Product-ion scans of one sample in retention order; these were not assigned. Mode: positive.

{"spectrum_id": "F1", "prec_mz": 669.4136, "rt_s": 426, "mz_array": [337.1681, 339.1830, 340.1877, 341.1939, 351.1830, 352.1892, 353.1999, 354.2030, 355.2059, 625.4216, 626.4291, 651.4048, 652.4029, 667.3961, 669.4133], "intensity_array": [1, 18, 4, 1, 1, 1, 23, 6, 1, 2, 1, 3, 2, 3, 100]}

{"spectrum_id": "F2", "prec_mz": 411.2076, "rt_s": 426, "mz_array": [95.0519, 105.0392, 107.0556, 109.0708, 119.0574, 121.0731, 135.0905, 137.0330, 145.0752, 147.0922, 157.0780, 159.0928, 161.0738, 161.1107, 171.0953, 173.0748, 173.1111, 175.0527, 189.0696, 201.1087, 209.1132, 263.1100, 269.1769, 351.1837, 352.1861, 353.1899, 367.1849, 411.2074], "intensity_array": [2, 1, 2, 2, 2, 2, 2, 5, 3, 3, 2, 1, 1, 2, 2, 2, 1, 2, 2, 1, 2, 2, 3, 53, 15, 2, 2, 100]}

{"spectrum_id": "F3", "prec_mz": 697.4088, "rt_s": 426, "mz_array": [184.0539, 299.1897, 321.1718, 322.1755, 339.1836, 340.1872, 341.1922, 367.1859, 368.1875, 369.1975, 371.2129, 381.1959, 382.1995, 383.2049, 384.2107, 397.1906, 399.2068, 413.1865, 593.3961, 619.3755, 637.3868, 638.3884, 639.3959, 641.4127, 655.3981, 695.3919, 695.4539, 697.4092], "intensity_array": [1, 1, 20, 4, 72, 15, 4, 8, 2, 1, 1, 100, 29, 5, 1, 2, 2, 2, 2, 2, 19, 8, 3, 1, 1, 3, 1, 97]}

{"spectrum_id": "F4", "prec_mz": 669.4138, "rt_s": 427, "mz_array": [337.1676, 338.1745, 339.1840, 340.1877, 341.1924, 351.1844, 352.1878, 353.1997, 354.2041, 355.1821, 355.2075, 367.1855, 609.3954, 625.4240, 626.4258, 651.4026, 652.4089, 667.3967, 669.4135], "intensity_array": [1, 1, 19, 5, 1, 1, 1, 29, 8, 1, 1, 2, 1, 2, 1, 3, 1, 4, 100]}

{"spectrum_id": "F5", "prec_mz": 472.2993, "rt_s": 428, "mz_array": [315.2195, 316.2205, 375.2428, 376.2478, 412.2758, 413.2795, 414.2820, 472.2991], "intensity_array": [3, 1, 3, 1, 63, 19, 2, 100]}

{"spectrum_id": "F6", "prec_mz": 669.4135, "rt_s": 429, "mz_array": [339.1831, 340.1881, 341.1972, 351.1844, 352.1911, 353.1999, 354.2041, 355.2106, 609.3937, 625.4239, 626.4288, 637.3984, 641.4194, 651.4035, 652.4045, 667.3967, 669.4137], "intensity_array": [14, 3, 1, 1, 1, 19, 6, 1, 1, 2, 1, 1, 1, 3, 2, 4, 100]}

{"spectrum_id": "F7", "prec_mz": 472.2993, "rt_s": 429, "mz_array": [68.9966, 71.0492, 75.0079, 85.0672, 95.0535, 96.9968, 99.0849, 103.0078, 115.0106, 133.0749, 145.0247, 157.0251, 173.1070, 184.0521, 225.2397, 315.2191, 327.2833, 369.3438, 375.2427, 376.2467, 391.2763, 409.2854, 412.2750, 413.2789, 414.2829, 415.2821, 469.3238, 472.2992], "intensity_array": [6, 5, 2, 6, 1, 9, 1, 4, 1, 1, 5, 2, 1, 1, 1, 4, 1, 1, 3, 1, 1, 1, 77, 21, 3, 1, 2, 100]}

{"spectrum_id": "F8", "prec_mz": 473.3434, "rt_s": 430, "mz_array": [68.9963, 71.0487, 75.0085, 85.0670, 86.0706, 87.0100, 96.9966, 97.0696, 97.9996, 99.0863, 103.0082, 107.0555, 115.0098, 117.0274, 127.1188, 135.0921, 141.1367, 145.0242, 146.0286, 157.0257, 158.0292, 159.0941, 175.1255, 315.2207, 327.2792, 412.2764, 413.2777, 471.3310], "intensity_array": [41, 24, 5, 43, 5, 4, 100, 4, 7, 7, 37, 5, 7, 7, 4, 4, 4, 42, 6, 13, 4, 6, 4, 4, 13, 48, 10, 7]}

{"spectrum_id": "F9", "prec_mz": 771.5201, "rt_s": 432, "mz_array": [184.0528, 343.1840, 467.2716, 485.2841, 486.2872, 487.2908, 513.3361, 753.5094, 769.5060, 771.5204], "intensity_array": [4, 1, 1, 62, 20, 3, 1, 1, 3, 100]}

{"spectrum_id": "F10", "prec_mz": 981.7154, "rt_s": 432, "mz_array": [84.9945, 93.0218, 96.9970, 115.0097, 127.0115, 157.0260, 158.0287, 175.0381, 176.0416, 177.0435, 317.2943, 318.2978, 513.3372], "intensity_array": [4, 3, 4, 4, 10, 20, 1, 100, 8, 1, 12, 2, 4]}

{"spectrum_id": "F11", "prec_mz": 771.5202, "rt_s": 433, "mz_array": [184.0522, 467.2740, 468.2766, 485.2841, 486.2878, 487.2918, 753.5076, 769.5048, 771.5198], "intensity_array": [7, 3, 1, 100, 33, 6, 2, 5, 88]}

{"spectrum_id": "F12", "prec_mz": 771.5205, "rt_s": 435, "mz_array": [135.0905, 147.0914, 175.0524, 184.0525, 467.2735, 468.2802, 483.2704, 485.2843, 486.2873, 487.2915, 488.2969, 753.5068, 754.5098, 769.5042, 771.5200], "intensity_array": [1, 1, 1, 11, 5, 2, 1, 100, 33, 6, 1, 3, 2, 5, 86]}

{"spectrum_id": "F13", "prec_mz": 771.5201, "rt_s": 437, "mz_array": [107.0546, 109.0711, 121.0730, 133.0743, 135.0906, 147.0916, 175.0534, 184.0525, 185.0557, 319.2123, 349.2258, 403.2558, 421.2671, 467.2732, 468.2777, 483.2681, 485.2838, 486.2881, 487.2928, 488.3000, 753.5090, 754.5135, 769.5033, 771.5195], "intensity_array": [1, 1, 1, 1, 2, 2, 3, 15, 1, 2, 1, 1, 2, 7, 3, 2, 100, 35, 8, 1, 4, 2, 8, 93]}

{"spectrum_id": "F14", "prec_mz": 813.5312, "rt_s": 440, "mz_array": [175.0530, 184.0529, 467.2728, 468.2767, 485.2814, 525.2826, 527.2961, 528.3002, 529.3037, 753.5092, 754.5141, 755.5144, 810.4940, 811.5136, 813.5308], "intensity_array": [1, 6, 4, 1, 1, 1, 39, 12, 3, 4, 2, 1, 1, 8, 100]}

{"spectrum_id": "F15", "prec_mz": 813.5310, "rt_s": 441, "mz_array": [175.0531, 184.0520, 467.2727, 468.2797, 509.2832, 525.2776, 527.2957, 528.2997, 529.3027, 753.5090, 754.5114, 755.5132, 810.4935, 811.5154, 813.5317], "intensity_array": [1, 9, 2, 1, 1, 1, 36, 10, 2, 4, 2, 1, 2, 9, 100]}

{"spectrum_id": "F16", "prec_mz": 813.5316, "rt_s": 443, "mz_array": [175.0528, 184.0531, 185.0573, 467.2723, 468.2831, 483.2683, 499.3581, 500.3680, 509.2814, 525.2793, 527.2957, 528.2983, 529.3024, 530.3038, 753.5087, 754.5135, 755.5180, 794.6107, 795.5190, 810.4911, 811.5163, 813.5309], "intensity_array": [1, 6, 1, 2, 1, 1, 3, 1, 1, 1, 33, 11, 2, 1, 4, 2, 1, 1, 1, 2, 9, 100]}

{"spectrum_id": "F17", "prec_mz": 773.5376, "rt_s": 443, "mz_array": [107.0551, 109.0711, 121.0728, 133.0741, 135.0901, 147.0908, 149.1074, 159.0929, 161.1106, 175.0537, 175.1256, 177.0695, 184.0524, 201.0723, 201.1433, 215.0876, 217.1762, 269.1403, 403.2555, 421.2649, 467.2719, 485.2842, 486.2891, 487.2969, 677.4913, 770.5062, 771.5197, 773.5286], "intensity_array": [6, 5, 9, 5, 10, 7, 5, 6, 7, 15, 4, 5, 41, 5, 4, 4, 5, 4, 5, 5, 6, 80, 35, 10, 5, 12, 100, 21]}

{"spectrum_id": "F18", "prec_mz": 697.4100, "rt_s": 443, "mz_array": [321.1730, 339.1826, 340.1885, 341.1995, 353.1695, 353.1990, 367.1812, 369.1965, 381.1962, 382.1988, 383.2101, 399.2035, 413.1869, 575.3866, 593.3967, 594.3995, 619.3753, 620.3796, 637.3874, 638.3907, 639.3978, 640.4001, 641.4174, 655.3936, 657.4127, 679.3994, 695.3956, 697.4091], "intensity_array": [2, 11, 3, 2, 1, 1, 1, 1, 4, 1, 1, 1, 3, 1, 6, 3, 2, 1, 40, 19, 6, 1, 1, 1, 1, 1, 2, 100]}

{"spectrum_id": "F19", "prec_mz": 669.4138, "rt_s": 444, "mz_array": [219.0813, 338.1783, 339.1833, 340.1866, 341.1967, 351.1843, 352.1919, 353.1999, 354.2039, 355.2104, 607.4101, 625.4262, 626.4239, 651.4028, 652.4045, 667.3979, 669.4138], "intensity_array": [1, 1, 22, 5, 1, 2, 1, 60, 16, 2, 1, 2, 1, 3, 1, 9, 100]}

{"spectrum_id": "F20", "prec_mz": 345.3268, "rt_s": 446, "mz_array": [71.0493, 75.0084, 81.0360, 85.0669, 93.0233, 95.0530, 97.0698, 99.0853, 105.0401, 107.0551, 119.0565, 131.0583, 133.0729, 135.0900, 145.0753, 147.0923, 149.1087, 157.0785, 159.0941, 161.1081, 176.1245, 181.0782, 185.1096, 187.1259, 191.1223, 199.1263, 343.1808, 343.2157], "intensity_array": [54, 50, 15, 100, 52, 19, 18, 14, 18, 17, 22, 15, 24, 17, 20, 21, 12, 25, 18, 12, 11, 11, 13, 11, 19, 12, 10, 12]}

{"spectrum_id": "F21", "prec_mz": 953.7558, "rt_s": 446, "mz_array": [75.0086, 93.0220, 99.0859, 127.1200, 133.0212, 141.1384, 155.1568, 169.1747, 184.0511, 211.0432, 229.0542, 253.2723, 327.3145, 328.3170, 345.3273, 346.3292, 347.3323, 423.3400, 424.3181, 499.3622, 500.3640, 553.2519, 554.2612, 627.3118, 639.4079, 641.4157, 642.4213, 669.4080], "intensity_array": [4, 26, 2, 3, 3, 3, 2, 3, 3, 2, 4, 2, 7, 2, 100, 31, 2, 5, 9, 14, 3, 9, 3, 3, 2, 3, 2, 2]}

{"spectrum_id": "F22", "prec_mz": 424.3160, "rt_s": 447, "mz_array": [109.0193, 136.0470, 137.0533, 150.0641, 151.0678, 178.0988, 206.1326, 220.1491, 248.1833, 276.2152, 290.2322, 346.2964, 360.3152, 361.3174, 409.2938, 410.2939, 422.3013, 424.3159], "intensity_array": [1, 7, 1, 5, 1, 2, 2, 4, 1, 1, 1, 2, 13, 3, 3, 1, 1, 100]}

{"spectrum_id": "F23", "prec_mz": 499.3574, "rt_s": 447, "mz_array": [95.0537, 104.9390, 122.9509, 131.0577, 135.0891, 321.8770, 364.3005, 367.3078, 368.3100, 481.3237, 485.3300, 497.2772, 497.3538, 499.3568], "intensity_array": [1, 1, 1, 1, 1, 1, 1, 2, 1, 1, 2, 1, 2, 100]}

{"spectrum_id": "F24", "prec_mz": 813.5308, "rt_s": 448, "mz_array": [184.0523, 346.2975, 360.3163, 410.3002, 411.3025, 412.2997, 413.3015, 422.3014, 423.3043, 424.3161, 425.3197, 426.3167, 427.3172, 467.2731, 468.2757, 499.3567, 525.2809, 527.2960, 528.3010, 529.3038, 530.3094, 753.5089, 754.5132, 810.4960, 811.5161, 813.5305], "intensity_array": [14, 4, 3, 93, 22, 6, 1, 2, 1, 100, 26, 7, 2, 4, 1, 1, 2, 68, 21, 5, 1, 3, 2, 3, 11, 97]}

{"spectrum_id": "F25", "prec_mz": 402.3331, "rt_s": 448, "mz_array": [108.0174, 320.3204, 338.3319, 339.3350, 340.3381], "intensity_array": [11, 2, 100, 22, 2]}

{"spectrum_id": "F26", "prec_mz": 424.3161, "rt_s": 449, "mz_array": [109.0198, 136.0468, 137.0522, 148.0479, 150.0643, 151.0696, 178.0982, 206.1326, 220.1500, 248.1826, 276.2154, 290.2332, 346.2992, 358.2988, 360.3149, 361.3178, 409.2925, 410.2941, 422.3010, 424.3160], "intensity_array": [2, 8, 1, 2, 5, 1, 3, 2, 3, 1, 1, 1, 2, 1, 15, 3, 3, 1, 5, 100]}

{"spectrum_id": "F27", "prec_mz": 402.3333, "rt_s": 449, "mz_array": [108.0175, 320.3202, 336.3167, 338.3319, 339.3353, 340.3384], "intensity_array": [11, 2, 1, 100, 20, 2]}

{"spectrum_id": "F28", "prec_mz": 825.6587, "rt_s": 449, "mz_array": [360.3157, 422.3004, 423.3044, 424.3160, 425.3193, 426.3166, 427.3175], "intensity_array": [3, 15, 4, 100, 26, 7, 1]}

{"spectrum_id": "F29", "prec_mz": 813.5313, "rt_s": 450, "mz_array": [184.0523, 410.2986, 411.3039, 424.3155, 425.3206, 467.2728, 468.2789, 527.2958, 528.2995, 529.3025, 753.5087, 754.5127, 810.4902, 811.5149, 813.5309], "intensity_array": [5, 6, 1, 8, 2, 5, 1, 85, 28, 5, 3, 1, 2, 5, 100]}

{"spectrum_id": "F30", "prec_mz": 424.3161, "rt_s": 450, "mz_array": [107.0558, 109.0196, 134.0307, 136.0470, 137.0540, 145.0763, 148.0487, 150.0645, 169.0493, 171.0955, 178.0984, 206.1330, 218.1344, 220.1490, 248.1848, 276.2170, 290.2323, 346.3001, 347.3016, 358.2991, 359.3072, 360.3154, 361.3191, 407.2756, 409.2929, 410.2959, 422.3000, 424.3158], "intensity_array": [1, 1, 1, 7, 1, 1, 2, 6, 1, 1, 3, 3, 1, 4, 2, 1, 2, 1, 1, 2, 1, 14, 3, 1, 3, 1, 11, 100]}

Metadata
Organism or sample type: Sarcophyton glaucum
Mass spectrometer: maXis
Study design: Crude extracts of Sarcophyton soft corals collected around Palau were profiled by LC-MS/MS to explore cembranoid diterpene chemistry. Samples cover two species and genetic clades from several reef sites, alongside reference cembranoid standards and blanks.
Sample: latitude and longitude as deposited: 7.27 N, 134.53 E; setting: Short Drop-Off; material: soft coral crude extract; method: C18 reverse phase, ESI positive, maXis; strain: S. glaucum clade F; extract: dichloromethane-methanol (1:1)
Title: Sarcophyton coral samples from Palau
Tags: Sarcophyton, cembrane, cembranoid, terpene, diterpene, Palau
